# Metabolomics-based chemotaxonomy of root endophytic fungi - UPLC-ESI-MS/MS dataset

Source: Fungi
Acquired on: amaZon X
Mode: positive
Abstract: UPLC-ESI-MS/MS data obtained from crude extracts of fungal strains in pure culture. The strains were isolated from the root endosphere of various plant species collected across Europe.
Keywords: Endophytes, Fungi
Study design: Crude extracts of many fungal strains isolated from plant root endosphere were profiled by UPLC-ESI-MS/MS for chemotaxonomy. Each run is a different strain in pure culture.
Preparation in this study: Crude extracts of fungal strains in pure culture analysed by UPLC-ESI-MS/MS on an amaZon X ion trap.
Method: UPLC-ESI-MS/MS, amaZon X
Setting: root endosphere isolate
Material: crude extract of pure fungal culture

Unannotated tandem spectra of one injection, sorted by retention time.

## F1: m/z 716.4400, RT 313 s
m/z	intensité (%)
698.1893	100
384.1252	42
424.8984	24
459.8566	16
680.0895	14
699.1492	14
410.9350	13
394.9787	10
697.2927	9
554.9175	8
681.0925	8
551.9501	8
368.2133	8
407.9410	8
443.0429	8
411.9362	8
323.9550	7
420.9458	7

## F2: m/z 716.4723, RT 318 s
m/z	intensité (%)
698.1802	100
680.1431	68
681.1321	29
699.1664	23
459.9796	12
580.0432	11
424.9541	10
678.1826	6
442.9634	5
553.0109	5
487.0105	5
547.9490	5
696.1568	4
441.8265	4
425.9153	4
666.1258	4
598.0112	3
511.0708	3

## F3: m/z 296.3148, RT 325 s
m/z	intensité (%)
184.0116	100
278.0961	47
154.0888	23
197.9982	19
254.0790	18
212.0590	15
247.0963	14
185.0205	13
236.0589	11
222.0498	10
170.0093	10
265.0690	9
123.1446	7
237.1087	7
177.0493	7
195.9889	6
225.9906	5
179.9592	5

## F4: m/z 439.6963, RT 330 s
m/z	intensité (%)
421.1706	100
423.1665	90
422.1504	81
281.1263	65
181.0319	43
236.1375	35
339.0741	26
403.1603	20
329.0511	16
186.0685	15
254.0822	14
311.0646	13
323.0788	11
282.0810	11
379.1718	10
321.1015	10
165.0536	10
405.1313	10

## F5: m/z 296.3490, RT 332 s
m/z	intensité (%)
184.0133	100
265.1116	31
278.1492	21
212.0392	17
277.2144	15
237.0348	15
154.0463	14
169.9884	14
247.1508	12
264.1247	12
137.9836	10
253.1206	10
222.0082	10
271.8782	9
279.8554	9
236.1217	9
198.0146	9
235.9367	9

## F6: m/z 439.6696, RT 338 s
m/z	intensité (%)
421.1533	100
281.1456	50
422.1414	49
181.0529	42
236.1509	36
329.0516	32
311.0541	31
254.1430	31
293.0413	27
321.0803	27
186.0607	24
339.0695	21
285.0543	19
423.2119	18
403.1241	18
341.0890	14
323.0872	10
237.1344	9

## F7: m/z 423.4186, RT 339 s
m/z	intensité (%)
405.1833	100
281.0808	96
295.0770	59
313.0490	51
170.0703	51
181.0204	39
406.1772	34
407.1310	31
282.0898	24
379.1798	21
387.1506	21
325.1230	16
323.0593	16
296.0658	14
236.1101	14
339.0801	11
269.0514	11
277.1064	11

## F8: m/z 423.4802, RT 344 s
m/z	intensité (%)
281.1306	100
405.1569	69
170.0672	52
181.0100	44
295.0651	30
379.1392	30
406.1116	19
236.0589	18
282.0760	16
387.1786	13
263.0984	12
404.1711	11
182.0214	11
183.0634	10
277.0284	10
407.2613	9
310.1165	9
323.0144	9

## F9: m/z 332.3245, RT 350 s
m/z	intensité (%)
314.0566	100
214.0314	89
300.1034	55
285.0812	16
296.0469	11
315.0490	10
181.9964	8
301.0305	7
313.2051	7
180.0759	7
267.0625	6
282.1206	5
286.0433	5
216.0113	3
322.1790	3
195.9695	3
312.8986	3
281.8979	3

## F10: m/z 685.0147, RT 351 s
m/z	intensité (%)
647.2206	100
454.9235	100
651.1161	84
354.0588	81
665.2344	76
549.1722	71
550.1021	63
437.9203	63
411.0254	55
513.5967	54
653.1538	53
666.0656	52
453.8801	51
290.1436	51
539.0629	50
667.1118	49
525.7181	49
427.9439	46

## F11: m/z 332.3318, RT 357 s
m/z	intensité (%)
285.1081	100
286.1230	37
296.1047	30
214.0613	18
267.0867	17
216.0385	17
314.0397	12
287.1611	6
297.0724	4
169.0428	4
313.2791	3

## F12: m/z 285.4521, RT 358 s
m/z	intensité (%)
185.0188	100
125.0479	65
207.0700	47
169.0470	39
225.0630	39
129.0543	38
154.0223	31
221.0878	29
189.0844	18
141.0591	16
157.0059	16
143.0529	13
179.0694	12
109.0900	10
155.0771	10
186.0418	8
193.1479	8
267.0968	7

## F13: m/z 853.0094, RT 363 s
m/z	intensité (%)
706.4383	100
707.4108	51
398.3107	30
708.4294	12
399.2886	8

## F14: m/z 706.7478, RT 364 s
m/z	intensité (%)
560.3414	100
398.3115	68
561.3163	36
399.1575	12
399.3544	9
380.2701	8
562.3688	7
366.3203	4

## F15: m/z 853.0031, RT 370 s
m/z	intensité (%)
706.4619	100
707.4393	43
398.3425	21
708.4402	12
399.3470	7
560.3910	4

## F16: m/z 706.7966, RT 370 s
m/z	intensité (%)
376.0985	100
560.3551	49
398.3061	28
561.3459	15
687.1262	4
345.0565	4
588.8666	4
561.5530	3
399.2760	3
380.2956	3
495.8295	3
562.3074	3
549.6242	3

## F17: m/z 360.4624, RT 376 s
m/z	intensité (%)
342.1024	100
242.0262	85
341.0690	51
263.0503	19
195.9916	18
323.8606	18
296.0791	17
322.7453	16
220.9492	14
258.9723	14
349.4289	13
220.0476	13
258.0107	13
343.2111	11
224.0375	11
324.1046	10
260.0840	10
315.1541	10

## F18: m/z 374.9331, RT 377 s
m/z	intensité (%)
344.0944	100
343.0536	96
270.0502	31
345.0775	26
326.0688	24
356.1618	22
230.0784	20
205.0732	16
338.0152	12
272.0885	11
298.0798	10
326.9523	9
296.1031	9
217.0180	9
231.0873	9
357.9739	9
206.1234	8
327.3547	8

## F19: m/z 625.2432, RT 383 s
m/z	intensité (%)
488.1199	100
489.1689	28
462.1385	17
460.2275	9
364.1078	9
607.1632	8
606.1648	7
490.1624	5
589.1907	4
365.0705	4
461.1588	3
575.1207	3

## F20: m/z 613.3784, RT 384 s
m/z	intensité (%)
477.1886	100
595.1929	70
497.1737	43
479.1625	30
478.1698	26
459.1917	25
495.1703	24
596.2678	23
577.2069	18
310.1269	15
328.1737	13
345.0707	13
559.2222	13
427.1849	12
346.1645	11
445.2119	10
314.0805	10
594.1696	10

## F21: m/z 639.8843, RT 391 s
m/z	intensité (%)
516.9524	100
515.9329	61
347.0206	53
494.1124	29
494.5896	25
515.5864	24
362.9044	17
517.8623	14
421.0173	13
364.9246	11
392.9819	11
517.5791	11
516.4322	10
294.0470	9
518.0387	9
515.2727	9
621.1439	9
333.9556	9

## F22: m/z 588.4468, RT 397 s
m/z	intensité (%)
332.9241	100
331.9341	57
461.0619	36
333.9310	17
443.0563	15
462.0890	10
444.1453	6
459.9554	6
370.9956	4
471.0362	4

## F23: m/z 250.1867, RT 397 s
m/z	intensité (%)
150.0256	100
138.0448	14
232.1126	11
151.9779	5
222.0963	4

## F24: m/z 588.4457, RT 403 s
m/z	intensité (%)
332.9313	100
331.9685	58
461.0750	49
443.0513	20
333.9379	19
462.0038	10
460.0333	9
553.1610	8
571.1537	6
370.9584	5
442.0283	5
444.1135	5
305.0108	5
334.8702	5
330.9577	3
415.1065	3

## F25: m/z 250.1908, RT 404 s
m/z	intensité (%)
150.0542	100
138.0791	41
232.0974	16
152.0476	12
166.0217	8
222.0804	7
194.0179	7
124.0340	5
190.0039	5
112.0800	4

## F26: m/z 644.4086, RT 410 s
m/z	intensité (%)
391.9263	100
392.9213	41
348.9925	29
334.9432	23
518.0137	21
364.9075	16
361.9573	13
393.9688	11
517.7367	11
317.0134	9
363.0065	8
487.0388	7
333.9408	7
305.0054	7
518.9930	6
311.9532	6
259.9655	5
305.9803	5

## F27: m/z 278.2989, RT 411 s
m/z	intensité (%)
247.0606	100
246.0449	63
205.0620	46
204.0798	41
228.1170	32
229.0831	28
218.0634	21
200.0254	20
172.0576	17
177.0550	16
190.0693	15
157.0608	14
159.0471	13
191.1143	13
175.0520	13
232.2142	12
201.1337	12
149.0758	12

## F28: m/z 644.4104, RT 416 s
m/z	intensité (%)
391.9527	100
625.1018	73
325.1133	60
392.9583	39
493.1691	34
627.2818	33
517.9193	29
349.0645	27
607.2070	25
626.1699	22
486.9878	18
364.9009	16
494.1735	16
609.2053	16
493.5305	15
334.9446	15
625.3320	15
310.9408	14

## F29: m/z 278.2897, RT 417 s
m/z	intensité (%)
247.0617	100
246.0856	56
204.0427	52
228.0279	45
218.0441	40
229.0695	39
205.0472	29
177.0519	24
187.0963	22
200.0676	21
260.0195	14
149.0490	14
157.0436	13
201.1003	13
230.0326	13
223.0513	11
135.0020	11
190.1011	10

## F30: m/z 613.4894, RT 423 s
m/z	intensité (%)
350.1315	100
328.1567	93
280.1342	28
595.2256	25
268.0546	22
310.1218	17
329.0959	10
578.1813	9
288.1276	9
596.2423	9
250.0584	8
298.1371	8
577.0549	7
594.1104	6
577.2455	6
491.0224	5
180.0382	5
281.1417	5

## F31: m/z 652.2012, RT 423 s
m/z	intensité (%)
350.0880	100
351.1254	63
493.0951	21
633.2586	20
616.1473	14
533.1432	14
396.9767	14
383.1266	13
395.9538	13
494.1173	12
352.1646	12
336.1024	12
634.1321	12
386.1425	12
589.2264	11
288.1611	10
346.1430	9
354.1692	9

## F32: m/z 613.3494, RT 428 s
m/z	intensité (%)
328.1439	100
595.1191	55
268.0889	39
512.1250	33
566.1533	27
594.0083	26
350.1188	20
495.1220	20
494.0935	19
594.2540	17
480.1746	15
577.2965	15
595.2716	12
596.2607	12
438.1276	12
250.2039	12
479.1517	11
318.1497	11

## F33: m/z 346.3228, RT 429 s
m/z	intensité (%)
329.0754	100
202.0345	85
203.0609	74
330.0735	19
158.0830	12
185.0563	12
204.0458	11
156.0442	10
328.2362	8
141.0601	6
184.0508	5

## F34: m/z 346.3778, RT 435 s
m/z	intensité (%)
329.0624	100
202.0703	83
203.0229	53
328.2905	27
204.0111	22
330.1028	16
185.0048	14
310.2750	12
203.1138	10
158.1637	9
192.0008	9
176.1994	9
335.6815	9
286.9678	8
155.9887	8
284.1939	7
185.9694	7
141.0468	7

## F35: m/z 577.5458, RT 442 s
m/z	intensité (%)
280.0848	100
459.1822	43
298.1111	24
196.0095	18
560.2429	18
559.1342	18
427.1552	16
546.1373	15
443.1339	15
442.2529	11
429.2476	10
280.8273	10
460.2174	9
182.0504	9
180.0411	7
180.9977	7
429.0567	7
282.1180	6

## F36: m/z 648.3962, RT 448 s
m/z	intensité (%)
391.9475	100
392.9482	31
334.9354	23
364.9666	19
520.0057	10
362.9415	9
361.9228	8
333.9526	7
333.0290	6
336.0093	5
521.0800	4
361.0447	4
366.0344	4
393.8596	4
617.1653	4
280.8832	4
310.8911	4
323.1085	4

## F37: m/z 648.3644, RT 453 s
m/z	intensité (%)
391.9390	100
392.9196	34
334.9590	31
364.9999	17
362.0063	9
333.9488	7
321.9924	7
362.9754	6
520.0195	6
335.9363	6
498.6082	6
499.0909	6
488.9982	6
390.9675	5
310.9066	5
499.5767	5
393.9572	5
283.9851	5

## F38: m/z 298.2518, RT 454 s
m/z	intensité (%)
280.0527	100
180.0632	61
281.0566	12
181.0661	8
182.0602	5
153.0449	4

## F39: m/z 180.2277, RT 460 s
m/z	intensité (%)
153.0375	100
120.1004	76
147.9823	40
122.9011	35
136.9908	12
149.9592	10
121.8739	7

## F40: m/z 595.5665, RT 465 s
m/z	intensité (%)
541.2440	100
559.2522	98
577.2211	73
461.1734	31
542.2562	31
560.2700	30
459.2512	24
513.2582	18
443.2097	18
578.2112	14
441.1760	13
430.1980	11
292.1270	10
460.2061	9
425.2101	9
509.2531	8
477.2872	8
328.1678	8

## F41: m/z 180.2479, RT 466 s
m/z	intensité (%)
153.0483	100
150.0566	23
148.0765	22
120.1501	8
139.1338	8
123.0528	7
119.9475	7
149.0216	7
135.0521	6
166.0288	4

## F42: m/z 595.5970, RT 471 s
m/z	intensité (%)
298.0901	100
577.2004	95
310.1046	70
280.0745	60
328.1160	44
559.2576	38
578.2061	26
541.2362	25
281.0763	16
250.0608	14
477.1772	13
403.1711	13
180.0455	11
299.1620	11
461.2383	11
459.1774	10
560.1995	10
576.4894	8

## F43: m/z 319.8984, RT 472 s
m/z	intensité (%)
290.1041	100
189.9932	43
161.9507	20
272.0679	17
289.0825	10
161.0010	8
291.0967	8
287.0855	6
159.9818	4
191.0131	4

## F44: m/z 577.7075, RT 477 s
m/z	intensité (%)
280.0856	100
559.1984	60
279.7924	57
459.1894	43
427.1486	21
179.9784	20
232.0141	20
196.0277	15
558.7927	15
281.0062	15
429.0717	15
285.1065	14
541.2383	13
182.0767	13
546.1741	13
181.0367	11
461.1076	11
460.1869	11

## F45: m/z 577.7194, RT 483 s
m/z	intensité (%)
280.0829	100
559.1686	45
459.2018	31
250.0434	27
180.0169	26
311.9619	25
298.1020	22
282.1196	22
561.0750	20
429.1935	20
461.1555	14
529.2134	13
543.1138	13
443.0992	12
560.2560	11
558.8250	11
314.0075	11
396.1351	10

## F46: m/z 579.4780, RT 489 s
m/z	intensité (%)
280.0596	100
298.1090	95
561.1774	83
562.1615	80
479.1271	67
461.1540	64
232.1365	52
179.9996	46
531.1378	37
296.1046	26
282.0688	19
462.1106	16
182.1074	14
430.0446	14
331.9961	13
312.9863	12
563.1831	12
280.9955	11

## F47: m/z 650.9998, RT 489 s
m/z	intensité (%)
523.0966	100
320.0895	59
290.0748	30
277.0119	19
392.9425	18
524.1144	17
391.9082	15
589.1700	15
559.1545	15
324.0787	15
463.0438	13
462.0295	12
393.9547	11
195.9722	11
288.0783	10
605.1458	10
633.2298	9
354.2169	9

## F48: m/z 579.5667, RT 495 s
m/z	intensité (%)
561.2007	100
312.0975	75
479.1456	41
562.1577	28
461.1515	26
549.2263	18
443.1346	17
250.0898	14
543.2097	13
401.1375	13
287.0367	9
280.1720	8
313.1195	8
298.0905	8
399.1213	8
480.1413	7
462.1651	7
499.2437	7

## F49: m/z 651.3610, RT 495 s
m/z	intensité (%)
523.1135	100
290.1082	78
392.9342	74
320.0945	62
391.9632	59
489.0841	41
393.9212	32
549.0587	25
617.2032	25
334.8985	24
521.0789	22
491.0555	22
524.1069	20
364.9278	18
605.1779	18
547.0490	18
277.0620	17
377.1368	17

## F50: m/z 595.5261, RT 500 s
m/z	intensité (%)
328.1165	100
577.2003	70
477.1717	52
541.2162	24
310.0511	23
578.1289	23
513.2034	22
559.1722	22
478.1783	15
459.1152	15
280.1075	15
329.1342	12
460.1376	9
343.0993	9
311.1060	8
359.0533	8
180.1041	8
430.0757	7

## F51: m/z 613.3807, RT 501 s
m/z	intensité (%)
328.1194	100
577.2278	37
329.1314	18
595.1818	12
578.2371	11
479.1254	5
403.1517	4
580.0834	4
476.6761	4
581.1261	3
228.0715	3

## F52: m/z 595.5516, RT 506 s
m/z	intensité (%)
298.1030	100
577.2276	82
328.1438	77
280.0701	49
559.2054	46
477.1773	37
459.1366	27
541.1717	24
576.1634	19
180.0504	17
262.1290	14
578.1976	14
310.1364	14
563.2374	13
560.1460	13
329.1493	13
299.0641	13
343.1334	10

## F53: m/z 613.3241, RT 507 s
m/z	intensité (%)
328.1195	100
581.0996	36
580.1666	34
577.1940	31
465.7034	29
595.1705	21
282.1411	14
316.0915	12
582.1255	12
299.0417	12
329.1298	12
298.1716	11
283.1730	10
317.1318	10
594.1352	9
578.1296	9
579.1941	9
466.1554	8

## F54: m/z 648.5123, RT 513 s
m/z	intensité (%)
391.9235	100
489.0917	61
392.9414	22
334.9300	18
617.1917	17
521.0853	16
364.9735	13
507.0413	11
363.0103	11
490.0519	10
361.9297	10
352.0640	8
333.9803	8
599.1927	7
471.0505	7
519.9943	5
320.0922	5
522.0361	5

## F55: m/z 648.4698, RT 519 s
m/z	intensité (%)
391.9605	100
392.9514	29
334.9572	23
364.9490	22
489.0056	15
362.9545	13
361.9404	8
311.9203	7
519.9482	7
521.0630	6
361.0042	6
335.9453	6
459.0428	6
368.1740	6
617.2417	5
388.9942	5
321.8942	5
471.1165	5

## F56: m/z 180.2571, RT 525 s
m/z	intensité (%)
152.9863	100
147.9870	100
119.9879	70
164.9924	25
165.9276	16
150.0269	14
138.0838	13
107.1126	8
160.8617	4
123.0181	3

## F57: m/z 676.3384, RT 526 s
m/z	intensité (%)
391.9354	100
392.9323	26
334.9736	23
364.9507	16
361.9767	13
645.3140	13
497.1182	10
296.1668	8
391.0713	8
311.8644	8
333.9238	7
519.8610	7
515.1542	7
349.1750	6
517.1469	6
229.9722	6
627.1049	5
489.0817	5

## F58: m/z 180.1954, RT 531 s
m/z	intensité (%)
153.0383	100
147.9986	52
120.0409	39
123.0435	11
159.1105	9
149.1571	4
138.9900	4

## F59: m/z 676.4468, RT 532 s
m/z	intensité (%)
337.2160	100
360.1588	46
338.2544	18
392.0251	10
361.1852	8
656.3052	6
659.2794	6
497.1033	6
515.1099	5
657.2495	4
523.2384	4
379.0198	4
645.2170	4
339.2150	4
392.8769	4
296.1605	3
347.1835	3
626.2079	3

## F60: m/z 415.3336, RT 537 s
m/z	intensité (%)
119.0814	100
295.0326	40
397.1331	39
120.0533	17
277.0408	17
133.0951	16
246.9876	10
370.2820	6
115.0901	6
117.0616	6
350.9932	6
279.0778	6
351.6501	6
314.1125	6
258.9688	5
379.1464	5
398.1046	5
301.0997	4

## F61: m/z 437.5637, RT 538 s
m/z	intensité (%)
397.0197	100
420.1371	63
418.1827	58
351.0384	56
303.0260	56
419.1822	47
421.2477	33
273.0263	32
321.1853	21
337.0420	20
250.2891	20
415.1956	19
427.0139	18
419.4082	17
407.1762	16
335.2388	16
420.7251	15
416.0580	14

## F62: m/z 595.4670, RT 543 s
m/z	intensité (%)
577.2490	100
328.1437	36
545.1907	27
578.1995	23
459.1216	20
546.2770	18
559.2272	17
477.1671	12
445.1129	11
461.1688	9
515.2266	8
449.1090	7
427.1873	6
486.2599	5
429.1387	5
280.0752	5
329.1659	5
548.2450	5

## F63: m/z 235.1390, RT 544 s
m/z	intensité (%)
189.0834	100
217.0497	97
191.0176	49
165.0372	25
159.0879	25
173.0934	24
131.0997	21
193.0760	21
149.0461	13
135.0338	12
163.1530	12
214.9791	11
192.1078	11
175.9592	9
161.0219	8
216.1780	6
137.1211	5
189.9900	5

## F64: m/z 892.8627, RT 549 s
m/z	intensité (%)
730.3380	100
874.4126	60
856.3956	44
774.3521	21
838.3900	20
756.3330	18
875.3607	10
731.3033	10
820.4843	7
738.2857	6
825.4500	5
874.8726	5
328.1880	5
612.1256	4
775.4006	4
839.4205	4
824.4716	4
757.2130	4

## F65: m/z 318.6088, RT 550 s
m/z	intensité (%)
300.2683	100
282.2599	55
301.2661	14
283.3254	12
290.1263	7
265.2758	6
264.2083	3

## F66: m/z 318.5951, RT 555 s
m/z	intensité (%)
300.2872	100
282.2552	49
290.0749	29
301.2804	17
283.2966	16
265.2488	8
161.9799	8
190.0835	8
270.2471	4

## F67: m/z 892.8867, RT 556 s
m/z	intensité (%)
730.3295	100
856.3773	93
874.3791	72
756.3135	51
838.4286	46
774.3725	31
842.4223	24
820.3994	14
843.4221	14
328.1218	13
857.3682	11
757.4099	11
825.3919	10
738.3049	9
875.4335	9
872.4046	8
579.2125	7
873.4998	6

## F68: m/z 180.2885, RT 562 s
m/z	intensité (%)
152.9860	100
120.1523	37
147.9390	28
122.9593	10
150.0220	4

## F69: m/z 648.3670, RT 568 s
m/z	intensité (%)
391.9639	100
334.9760	31
392.9361	22
364.9266	19
521.0788	12
617.1707	11
360.9814	11
362.8608	10
331.0687	9
333.9886	7
615.1589	7
361.9376	7
311.0046	7
489.0851	6
457.0703	6
333.0681	6
393.9903	6
471.1106	5

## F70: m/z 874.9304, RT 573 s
m/z	intensité (%)
549.2582	100
856.3865	80
842.4293	33
838.4127	31
550.2347	26
857.3911	22
843.4447	20
738.3129	19
756.3322	18
628.2092	16
730.3057	14
638.2550	13
774.3356	13
581.0859	12
839.4914	11
757.2830	11
825.4007	10
421.2157	9

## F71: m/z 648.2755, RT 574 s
m/z	intensité (%)
391.9561	100
335.0123	53
392.9427	29
364.9356	17
617.1681	17
335.2150	15
487.1071	13
335.9763	11
389.9928	11
489.0234	10
630.2677	9
361.9374	8
333.9665	7
317.2373	7
311.9627	7
362.9348	6
307.9682	5
519.9016	5

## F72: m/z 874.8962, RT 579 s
m/z	intensité (%)
856.3964	100
756.2903	84
838.3899	72
549.2324	67
730.3355	63
842.3792	27
550.2403	21
575.1810	19
843.4243	18
854.3253	18
855.8932	18
855.4429	17
754.3496	17
854.6155	17
820.3710	15
836.3166	14
774.3032	13
628.2159	13

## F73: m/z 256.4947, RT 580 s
m/z	intensité (%)
130.1280	100
237.2480	72
238.1155	42
219.2076	34
123.1152	24
200.2406	23
181.1772	22
128.0843	20
239.0742	18
157.0219	13
210.8652	12
135.1150	12
156.1013	11
254.0217	10
196.1467	8
213.0821	7
231.8346	7
213.8633	6

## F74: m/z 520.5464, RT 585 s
m/z	intensité (%)
184.0410	100
502.3136	81
503.2940	20
185.0116	7
